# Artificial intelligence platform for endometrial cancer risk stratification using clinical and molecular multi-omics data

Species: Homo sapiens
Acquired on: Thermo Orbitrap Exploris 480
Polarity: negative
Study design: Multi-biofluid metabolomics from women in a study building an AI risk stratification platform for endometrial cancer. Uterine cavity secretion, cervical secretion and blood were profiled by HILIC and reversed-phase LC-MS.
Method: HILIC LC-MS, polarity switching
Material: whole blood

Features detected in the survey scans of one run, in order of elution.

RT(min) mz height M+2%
0.47 85.066 2.9e6 -
0.47 421.998 1.9e6 -
0.48 509.294 6.7e6 -
0.48 82.954 6.2e6 -
0.48 499.309 4.3e6 -
0.48 101.061 3.8e6 -
0.48 170.986 2.7e6 -
0.49 321.174 8.2e6 -
0.49 305.215 7.7e6 -
0.49 308.138 2.9e6 -
0.49 364.037 1.6e6 -
0.50 246.075 8.1e6 -
0.50 85.004 5.6e6 -
0.50 71.050 5.5e6 -
0.50 499.144 5.2e6 -
0.50 523.310 5.1e6 -
0.50 87.045 3.5e6 -
0.50 537.289 1.9e6 -
0.52 96.960 8.6e6 -
0.52 237.070 6.2e6 -
0.52 107.025 5.9e6 -
0.52 290.180 4.8e6 -
0.52 489.161 3.4e6 -
0.52 553.320 3.2e6 -
0.52 587.326 3.0e6 -
0.52 555.300 2.9e6 -
0.52 753.333 2.5e6 -
0.52 245.085 2.3e6 -
0.52 84.951 2.3e6 -
0.53 232.077 7.7e6 -
0.53 283.264 5.6e6 -
0.53 427.179 5.6e6 -
0.53 281.502 5.4e6 -
0.53 444.214 3.5e6 -
0.53 327.163 2.6e6 -
0.53 484.056 2.1e6 -
0.53 296.980 2.0e6 -
0.54 463.110 3.5e6 -
0.54 224.971 2.1e6 -
0.54 275.143 1.8e6 -
0.54 110.958 1.5e6 -
0.54 275.196 1.2e6 -
0.55 434.237 3.0e6 -
0.55 181.052 1.9e6 -
0.55 468.131 1.4e6 -
0.55 157.052 1.1e6 -
0.55 118.041 1.1e6 -
0.55 271.985 9.2e5 -
0.55 162.914 8.0e5 -
0.56 410.164 8.7e6 -
0.56 313.119 7.0e6 -
0.56 410.237 5.4e6 -
0.56 161.914 5.3e6 -
0.56 498.178 5.0e6 -
0.56 146.966 4.9e6 -
0.56 376.115 3.2e6 -
0.56 383.044 1.3e6 -
0.56 234.992 1.2e6 -
0.57 256.029 6.1e6 -
0.57 390.269 5.8e6 -
0.57 307.028 4.0e6 -
0.57 425.200 3.8e6 -
0.58 525.289 2.5e6 -
0.58 145.052 1.5e6 -
0.58 186.046 1.2e6 -
0.59 137.024 4.7e6 -
0.59 79.957 4.2e6 -
0.59 156.996 4.0e6 -
0.59 483.113 3.6e6 -
0.59 187.042 3.5e6 -
0.59 360.221 3.1e6 -
0.59 464.153 2.9e6 -
0.59 485.099 2.7e6 -
0.59 301.130 1.9e6 -
0.59 229.054 1.6e6 -
0.59 171.012 1.6e6 -
0.59 92.025 1.4e6 -
0.59 183.139 9.4e5 -
0.60 420.144 7.7e6 -
0.60 266.551 7.6e6 -
0.60 316.188 4.6e6 -
0.60 426.144 4.3e6 -
0.60 249.019 4.0e6 -
0.60 468.108 3.7e6 -
0.60 391.358 3.1e6 -
0.60 389.342 2.9e6 -
0.60 466.624 2.5e6 -
0.60 499.087 2.3e6 -
0.60 223.054 2.1e6 -
0.60 188.039 2.0e6 -
0.60 513.289 1.9e6 -
0.60 187.001 1.7e6 -
0.60 474.109 1.7e6 -
0.60 226.057 1.6e6 -
0.60 89.024 1.4e6 -
0.60 95.952 1.1e6 -
0.60 554.324 1.0e6 -
0.62 311.295 6.9e6 -
0.62 179.035 6.7e6 -
0.62 443.175 6.4e6 -
